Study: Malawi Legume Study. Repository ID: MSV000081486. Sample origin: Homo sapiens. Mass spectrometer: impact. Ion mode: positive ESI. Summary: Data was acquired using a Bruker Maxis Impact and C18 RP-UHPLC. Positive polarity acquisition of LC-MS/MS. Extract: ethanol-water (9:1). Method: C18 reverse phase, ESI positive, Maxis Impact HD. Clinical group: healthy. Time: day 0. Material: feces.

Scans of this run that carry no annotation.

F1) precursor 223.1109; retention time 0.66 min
strong (>30%): 176.1070
medium (5-30%): 158.0965 119.0742 120.0802 177.1108
weak (<5%): 118.0644 103.0546

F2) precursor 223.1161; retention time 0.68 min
strong (>30%): 176.1064
medium (5-30%): 158.0956 119.0728 177.1119 118.0625
weak (<5%): 223.1147 120.0814

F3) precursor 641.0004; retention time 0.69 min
strong (>30%): 641.0087 602.0354 282.0283 355.0247 496.7288 622.0403
medium (5-30%): 204.0823 239.0846 531.8184 520.8884 450.7417 97.0280 244.9237 324.9870 337.1962 389.8236 301.3504 311.3150

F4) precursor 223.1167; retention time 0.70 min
strong (>30%): 176.1069
medium (5-30%): 158.0963 177.1101 119.0712 223.1129
weak (<5%): 118.0647 130.0666

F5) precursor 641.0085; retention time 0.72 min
strong (>30%): 641.0062 602.0289
medium (5-30%): 333.9600 366.1403 204.0898 574.7347 329.0791 468.5623 532.9177 448.2102 561.5009 400.4444 408.1666 416.0763 126.0520 517.9929 204.9797 243.9352

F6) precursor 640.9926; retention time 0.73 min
strong (>30%): 602.0210
medium (5-30%): 575.9604 567.0497 415.9740 539.9932 168.0645 638.3119 267.1044 411.9748 582.0332 80.9374 241.9137 558.3497 574.6656 594.1292 275.1529 290.9413 603.0415

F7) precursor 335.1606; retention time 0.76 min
strong (>30%): 192.1016 335.1599 333.2177 135.0665
medium (5-30%): 132.0770 268.1444 214.0740 226.0729 135.0045 150.0546 227.0998 192.1357 300.1177 130.0268 197.1268 253.0490 169.0998 175.0414

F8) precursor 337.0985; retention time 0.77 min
strong (>30%): 192.1014
medium (5-30%): 335.1695 193.1050 335.1375 202.8015 144.0690 134.0638 87.0421 298.0834 211.0271 153.0519 317.1631 157.1101 292.9760 194.0734 253.0642 315.2147 329.1899

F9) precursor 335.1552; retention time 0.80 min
strong (>30%): 192.1028
medium (5-30%): 121.0596 136.0572 174.0867 135.0686 114.0019 335.1519 91.0352 111.1194 115.0529 188.0687 120.0775 135.0401 193.1122 238.8953 333.1211 176.1053 331.2086

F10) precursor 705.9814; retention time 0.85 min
strong (>30%): 644.0063 705.9819
medium (5-30%): 562.0124 622.0339 582.0098 256.0742 644.9626 533.0699 602.0254 166.0750 400.1148 622.0788 415.9060 555.1500 645.0186 432.4220 84.0775 216.9205

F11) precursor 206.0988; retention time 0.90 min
strong (>30%): 188.0717 146.0602
medium (5-30%): 118.0647 159.0904 170.0606 189.0725 144.0803 147.0626
weak (<5%): 132.0806 143.0715 119.0733 142.0641

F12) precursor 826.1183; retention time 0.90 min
strong (>30%): 622.0317 205.0966 188.0730
medium (5-30%): 203.0500 623.0215 644.0140 526.0642 212.9201 685.0134 517.0197 541.5628 287.9421 650.4016 329.9520 416.9607 479.3962 318.0673 393.9570

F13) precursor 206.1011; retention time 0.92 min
strong (>30%): 188.0715
medium (5-30%): 146.0598 189.0743 159.0896 118.0651 144.0800
weak (<5%): 142.0641 170.0617 147.0644

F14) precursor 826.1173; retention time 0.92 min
strong (>30%): 622.0261
medium (5-30%): 205.0944 623.0274 188.0708 624.0444 204.0830 146.0588 621.9108 540.0021 656.0289 644.0173 769.3643 123.9408 520.9191 381.0344 659.7787 680.0381 732.6026

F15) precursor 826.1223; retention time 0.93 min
strong (>30%): 622.0287 205.0965
medium (5-30%): 188.0703 623.0259 644.0144 540.0044 477.9891 203.0497 247.9409
weak (<5%): 206.1020 602.0225 413.4806 647.2742 331.9319 341.0475 623.2914 461.3318 554.8250

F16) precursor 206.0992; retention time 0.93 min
strong (>30%): 188.0714 146.0597
medium (5-30%): 144.0823 189.0734 118.0653 147.0646 143.0747 159.0943
weak (<5%): 132.0775 170.0625

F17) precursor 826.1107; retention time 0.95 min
strong (>30%): 622.0302 205.0983
medium (5-30%): 188.0716 623.0265 203.0496 476.0166
weak (<5%): 508.1737 559.9352 254.9272 413.9757 644.0049 393.9590 568.6258 118.0689 191.9618 406.1400 526.8876 767.5996

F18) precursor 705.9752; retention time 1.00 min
strong (>30%): 644.0114
medium (5-30%): 645.0091 602.0278 643.9504 622.0319 309.1454 541.2435 372.0049 421.0992 374.7951 332.8840 337.0697 520.0032 641.0159 89.1069 153.0044 437.1009 604.4995

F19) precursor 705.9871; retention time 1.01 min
strong (>30%): 644.0092
medium (5-30%): 602.0218 645.0151 261.1270 243.9214 600.6367 644.9395
weak (<5%): 183.9530 609.1751 334.9804 531.0410 661.7210 348.9486 618.5519 505.6646 622.0215 648.4054 461.8278

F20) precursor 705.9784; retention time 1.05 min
strong (>30%): 644.0121 705.9844
medium (5-30%): 645.0178 84.9614 445.9510 327.0355 602.0421 622.0579 554.7250 518.8304 336.8866 644.1003 703.9743 581.9459 486.8090 532.8210 325.8307 377.2400

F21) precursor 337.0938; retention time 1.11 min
strong (>30%): 192.1025 330.0775 120.0680 247.9390 332.1629 187.0735 174.0912 243.9409 280.8494 335.1950 265.1324 330.9659 271.0930 315.0094 316.9605

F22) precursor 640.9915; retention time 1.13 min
strong (>30%): 640.9980 602.0273
medium (5-30%): 246.9205 501.1436 227.9567 244.1680 248.0015 480.0068 523.0520 473.0424 316.7183 224.9260 601.9125 603.0192 236.9879 272.9497 519.9910 355.2160

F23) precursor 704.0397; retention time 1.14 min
strong (>30%): 644.0057 602.0125
medium (5-30%): 622.0245 646.0005 464.8915 645.0074 365.9973 444.6924 503.0395 513.1544 650.0120 212.9158 570.1873 182.9955 571.8133 273.9226 372.9812 603.0502

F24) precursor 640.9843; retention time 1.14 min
strong (>30%): 602.0154
medium (5-30%): 637.9835 582.0295 622.0297 372.9475 455.9840 597.9617 259.0145 305.0767 373.9486 401.0516 269.9337 316.1769 212.9185 260.1352 247.9338 537.9987 195.1160

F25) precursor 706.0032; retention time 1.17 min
strong (>30%): 644.0129
medium (5-30%): 645.0111 602.0259 622.0347 84.9570 685.9769 526.2192 418.7655
weak (<5%): 456.1172 536.0214 644.9653 262.0698 570.8975 643.8406 643.0195 547.3346 216.9724 320.0610

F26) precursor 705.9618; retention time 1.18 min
strong (>30%): 644.0115
medium (5-30%): 645.0104 677.9944 622.0416 641.0051 537.5960 602.0316 643.8245 582.0130 228.9153 603.0287 643.0310 646.0292 649.5134 215.1345 493.1687 182.9641 407.1139

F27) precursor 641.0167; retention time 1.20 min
strong (>30%): 602.0220
medium (5-30%): 542.0027 297.9915 637.9744 379.9011 247.9804 578.4760 604.0164 394.1165 489.8954 370.9523 511.9119 280.0710 481.9811 300.9942 373.9832 430.8722 295.8595

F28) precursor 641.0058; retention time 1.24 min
strong (>30%): 641.0025 602.0237 458.2236
medium (5-30%): 374.9716 304.9933 169.0023 373.9708 482.4265 601.9054 353.9525 364.9185 387.0970 507.7653 565.1992 292.0083 244.0666 400.7986 580.5435

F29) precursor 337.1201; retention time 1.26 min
strong (>30%): 192.1070 135.0683 114.0427 223.9658 219.0154 178.9511 119.0696 291.1275 176.9544 188.9753
medium (5-30%): 164.9191 170.9944 321.2415 332.9392 269.1147 334.8898

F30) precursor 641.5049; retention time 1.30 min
strong (>30%): 602.0311 540.0135
medium (5-30%): 511.7660 641.5060 190.9761 622.0261 330.9500 455.9889 546.2684 458.9304 252.9118 305.7124 329.9534 416.2145 288.9355 582.0236 630.9763 336.9484

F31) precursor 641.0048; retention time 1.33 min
strong (>30%): 641.0009 602.0143 582.0122 262.9653 333.1069 252.9273
medium (5-30%): 176.9470 410.9390 215.1336 603.8954 603.0113 452.9026 462.0489 250.9785 253.9462 505.1510 562.0199 238.9777

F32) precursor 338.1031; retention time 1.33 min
strong (>30%): 338.1075 325.7019
medium (5-30%): 240.1967 269.0773 83.0588 134.0428 331.2141 246.9167 250.0631 269.8587 146.0578 173.0225 241.0705 300.9796 178.9343 234.9199 135.0713 303.0954

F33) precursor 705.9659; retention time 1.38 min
strong (>30%): 644.0124
medium (5-30%): 645.0074 602.0191 622.0130
weak (<5%): 277.9826 89.1071 560.5901 643.9518 351.9602 498.1357 582.9736 86.0951 659.1310 86.8963 507.5675 524.4510 641.9988

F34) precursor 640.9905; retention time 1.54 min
strong (>30%): 622.0269 602.0230 599.9636 574.5267 392.3714 366.8412 424.5066 611.7854 457.7858 247.0073 304.1992 532.8089 149.0583 325.0362 209.9104 476.9826 575.0911 602.7489

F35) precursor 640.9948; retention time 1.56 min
strong (>30%): 602.0167 622.0469 540.0188 391.9649 311.9442
medium (5-30%): 467.9275 535.1229 212.9173 533.0709 149.0543 258.9842 168.9640 179.0535 328.9252 479.5332 486.8707 166.9788 243.9359

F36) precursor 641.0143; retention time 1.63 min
strong (>30%): 641.0057 602.0155
medium (5-30%): 459.9228 601.9712 587.1528 287.9269 490.3918 457.9776 526.1505 227.2089 477.9125 438.0268 509.4881 536.9143 597.1793 405.7350 170.0635 269.0652

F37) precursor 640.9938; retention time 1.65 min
strong (>30%): 602.0184 640.9934
medium (5-30%): 434.1365 469.7756 136.9205 563.0233 622.0423 477.8441 425.0292 558.7501 430.2049 282.9770 633.4865 176.9630 522.0067 207.1108 320.8610 380.0056

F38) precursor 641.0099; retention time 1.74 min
strong (>30%): 641.0117 602.0246
medium (5-30%): 562.0107 603.0297 362.4096 452.8218 457.1806 495.3632 599.9578 500.9035 218.1524 247.9359 500.9417 274.9882 371.9625 508.9137 579.2369 187.0804

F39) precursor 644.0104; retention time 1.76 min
strong (>30%): 644.0123
medium (5-30%): 641.0062
weak (<5%): 641.5032 557.8553 517.9957 603.0264 641.9397 637.9673 158.0156 618.9763 640.8965 602.0094 399.4795 571.4641 229.9203 492.3961 333.9514 353.9581

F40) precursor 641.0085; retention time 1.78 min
strong (>30%): 602.0281 346.9072 314.9242 213.0331 243.0141 544.6862 216.9727 592.2523 603.0328 305.1848 450.8542 626.5082 110.0361 297.1155 567.4614 302.1310 121.0309 587.4739

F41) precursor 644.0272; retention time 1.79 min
strong (>30%): 641.0037 602.0165
medium (5-30%): 641.5031 594.4154 536.8890 393.9714 206.0405 507.8526 603.0180 214.9886 561.8045 443.2112 567.1099 572.0289 641.3134 227.9628 366.1418 434.0626

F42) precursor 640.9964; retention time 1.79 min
strong (>30%): 640.9976
medium (5-30%): 602.0224 639.3193 477.1720 529.6291 333.2228 268.9884 146.0985 403.0696 564.8802 284.9211 332.9777 429.2661 483.1161 329.9772 381.0451 415.2181 259.9467

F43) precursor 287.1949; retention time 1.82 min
strong (>30%): 128.1070 287.1940
medium (5-30%): 133.9636 265.0143 241.0726 238.9805 228.0783 81.0303 205.0795 137.0680 277.0738 244.9397 167.0855 209.0594 270.0280 101.1080 139.0981 190.9995

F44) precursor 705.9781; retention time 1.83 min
strong (>30%): 644.0092 705.9765
medium (5-30%): 645.0117 646.0215 442.0801 603.0173 354.0532 643.9378 671.7119 417.1563 672.8787 343.9562 436.7892 617.9713 641.5984 204.0823 471.8946 560.8427

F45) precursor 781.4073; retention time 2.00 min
strong (>30%): 781.4039 187.1071
medium (5-30%): 553.2910 355.1944 138.0532 171.1121 199.1066 656.0084 428.2462 204.0877 186.0704 367.1905 420.2729 116.0675 366.1429 368.4367 414.7768 514.4669

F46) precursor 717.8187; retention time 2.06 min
strong (>30%): 366.1409 204.0877 168.0639
medium (5-30%): 186.0795 622.0381 126.0562 138.0524 704.3782 367.1417 102.8749 538.2228 227.1161 590.2834 590.4145 297.1284 316.2147 704.3389 661.6880

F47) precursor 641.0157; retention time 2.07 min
strong (>30%): 602.0199 505.2783 204.0890 546.8060 583.2073
medium (5-30%): 622.0285 126.0532 283.1508 520.0074 472.2361 494.7299 512.8697 575.0648 639.2863 598.4281 211.9652 474.9358 578.7605

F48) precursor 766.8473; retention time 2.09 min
strong (>30%): 366.1404 204.0869 385.2065 168.0655 138.0541 512.1984
medium (5-30%): 656.3564 754.5464 139.0564 144.0624 486.2590 75.0423 612.7888 454.0930 706.0036 569.2123 423.4134 657.3864

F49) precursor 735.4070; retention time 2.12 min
strong (>30%): 371.1912 735.4022
medium (5-30%): 365.2205 195.1131 372.1888 266.1528 434.2968 713.9549 198.1362 360.6540 292.1064 533.0559 373.2053 525.2122 552.2409 171.1064 197.1295 361.8297

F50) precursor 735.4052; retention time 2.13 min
strong (>30%): 735.4062 371.1926
medium (5-30%): 274.1444 169.0979 337.2218 199.1093 141.1043 459.1790 168.0653
weak (<5%): 463.2931 645.9000 366.2210 361.9102 372.1998 213.1214 372.1766 431.6665 529.5707

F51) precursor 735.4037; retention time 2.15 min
strong (>30%): 735.4045 371.1925
medium (5-30%): 274.1392 372.1984 169.0961 337.2253 266.1450 365.2173 177.0859 733.3093 295.1872
weak (<5%): 622.0432 171.1077 294.1805 644.2115 141.0993 204.0845 186.0819

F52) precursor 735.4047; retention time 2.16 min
strong (>30%): 735.4052 371.1941
medium (5-30%): 274.1403 169.0984 372.1921 365.2220 266.1483 294.1808 337.2239 141.1011 195.1145
weak (<5%): 622.0335 347.1410 664.3632 537.5276 199.1084 585.8102 665.3654

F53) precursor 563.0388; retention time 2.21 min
strong (>30%): 293.0143
medium (5-30%): 294.0151 271.0300 311.0255 293.9875 295.0106 462.0312
weak (<5%): 292.9601 222.1347 278.9854 560.4017 435.8274 327.0817 411.2110 498.9856 375.9830

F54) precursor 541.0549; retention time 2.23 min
strong (>30%): 271.0310 156.0114
medium (5-30%): 272.0324 273.0310 158.0099 157.0151 271.1219 270.9934
weak (<5%): 422.1024 502.0143 457.9229 346.0027 449.2656 472.2688 291.0332 303.9802 367.0031 155.9884

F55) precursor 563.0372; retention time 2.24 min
strong (>30%): 293.0144
medium (5-30%): 311.0201 295.0119 294.0146 370.6899 554.2623 127.0884 292.9510 313.2072 155.9923 363.0033 436.1837 450.2008
weak (<5%): 293.2686 145.0960 156.0113 438.6606 480.6689

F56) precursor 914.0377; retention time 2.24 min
strong (>30%): 293.0141 295.0134
medium (5-30%): 294.0165 204.0851 311.0220 296.0139 334.0362 659.3448 577.6921 434.4078 664.3605 760.0044 606.7800 413.4252 780.8242 138.0549 380.0339 245.1053

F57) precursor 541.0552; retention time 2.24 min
strong (>30%): 271.0329 156.0095
medium (5-30%): 272.0398 126.0551 538.2764 344.9999 447.1570 468.9218 186.1041 366.2743 504.1479 215.1426 288.9290 144.0668 209.9689 329.8807 515.1147 481.4264

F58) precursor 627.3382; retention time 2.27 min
strong (>30%): 624.0358
medium (5-30%): 625.0332 623.0266 403.8863 393.9804 332.9544 204.0871 560.0233 627.3389 434.9773 503.9862 329.9329 548.5432 331.9487 456.9806 204.9817 278.9297 350.9798

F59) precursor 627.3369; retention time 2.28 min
strong (>30%): 624.0323
medium (5-30%): 625.0381 560.0247 204.0841 515.4372 394.9775 624.8062 247.9278 623.0275 331.9608 395.9787 467.8589 627.3291 207.1102 457.9945 612.7231 144.0594 266.9357

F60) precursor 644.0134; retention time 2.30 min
strong (>30%): 644.0073 641.0095
medium (5-30%): 642.0237 602.0154 204.0860 507.4573 404.8312 574.1381 116.0661 246.9205 527.2676 627.6071 279.8222 477.5377 484.5857 168.0754 429.6826 518.0980

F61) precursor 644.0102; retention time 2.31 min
strong (>30%): 644.0104
medium (5-30%): 641.0027 602.0217 641.5025 186.0769 204.0886 582.0050 496.3819 524.0919 570.9846 543.0941 250.9335 408.2484 498.1895 630.3515 642.0073 75.0446 326.0498

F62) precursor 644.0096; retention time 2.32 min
strong (>30%): 644.0147
medium (5-30%): 641.0016 602.0160 204.0900 641.4993
weak (<5%): 186.0771 302.1782 230.0707 603.0323 434.1372 195.0932 212.1029 409.1320 483.9981 188.0793 642.0609 271.0846 297.9786

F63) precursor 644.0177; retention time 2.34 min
strong (>30%): 644.0137
medium (5-30%): 641.0138 602.0195 603.0234 641.5067 641.9667
weak (<5%): 482.2488 237.9585 159.0002 187.1212 272.1720 176.9436 361.2098 287.9600 127.0615 332.9564 642.1880 187.9469

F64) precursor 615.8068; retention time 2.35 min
strong (>30%): 247.9330 245.9375 246.9228 331.9567 287.9431 204.0854 243.9411 367.2028 349.9621 539.9922 269.9273 215.1338 254.9270 186.0749 451.2488 333.9503 606.7200 510.1213

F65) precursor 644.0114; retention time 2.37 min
strong (>30%): 644.0121
medium (5-30%): 640.9995 602.0166 641.5027 186.0802
weak (<5%): 625.2081 640.8923 636.2686 191.9571 229.1073 200.0752 531.1710 589.5920 613.4990 344.0678 591.1396 257.0815 548.8981

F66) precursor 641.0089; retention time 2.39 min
strong (>30%): 641.0054 602.0274
medium (5-30%): 468.0925 547.9069 607.1070 631.8570 453.9764 296.9246 540.0081 380.2611 477.9814 497.8397 396.1680 493.4439 497.5017 637.6379 120.0843 302.8078

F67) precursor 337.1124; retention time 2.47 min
strong (>30%): 115.0872 335.2186 84.0481 181.0435 279.0427 195.1514 280.9955 179.0057 209.0904 321.9188 197.0356 242.1637 283.9505 120.0857 142.1255 145.9884 170.0915 176.1072

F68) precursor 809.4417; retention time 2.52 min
strong (>30%): 809.4371 215.1377
medium (5-30%): 383.2316 644.0083 367.1980 216.1468 581.3299 171.1137 388.1134 199.1065 203.0623 304.1869 378.2374 807.2432 596.3188 655.3877 270.1441 374.8477

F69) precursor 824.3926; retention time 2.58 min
strong (>30%): 138.0547 204.0858 168.0639 366.1391 512.1954 545.2937 367.1404 772.4617
medium (5-30%): 171.1104 312.1927 513.2117 751.3674 144.0666 546.2946 145.0527 186.0769 268.1082 138.0363

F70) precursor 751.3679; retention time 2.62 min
strong (>30%): 366.1413 204.0873 138.0540
medium (5-30%): 168.0640 199.1087 545.2908 144.0633 589.8116 126.0573 181.0996 186.0733 367.1409 546.3046 294.1790 528.2898 227.1810 187.0828 187.1532

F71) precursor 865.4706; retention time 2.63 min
strong (>30%): 865.4677 215.1388
medium (5-30%): 581.3338 383.2314 204.0867 171.1137 257.1490 181.0959 138.0566 199.1088 841.8887 368.1929 651.3355 807.4444 484.2952 479.1092 483.2435 285.1484

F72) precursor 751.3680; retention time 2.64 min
strong (>30%): 366.1390 204.0865 138.0551
medium (5-30%): 545.2887 367.1476 368.1494 168.0658 186.0756 751.3616 126.0520 181.0993 144.0666 330.1728 670.3498 426.2252
weak (<5%): 295.1840 589.3169 205.0961

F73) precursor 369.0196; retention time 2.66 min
strong (>30%): 314.9353 353.9594 147.1140 323.1866 351.9555 258.9001 258.9285 291.9415 310.8110 313.9041 181.0314 270.1790 290.9034 343.0491 349.0010 268.9937 295.9998 297.9929

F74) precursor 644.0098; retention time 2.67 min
strong (>30%): 644.0104
medium (5-30%): 641.0074 602.0215 641.5068 642.0023
weak (<5%): 300.1190 582.0193 467.1525 204.0847 642.3550 235.1515 289.1187 201.1326 301.1232 441.5085 635.7554 288.9962 422.1010
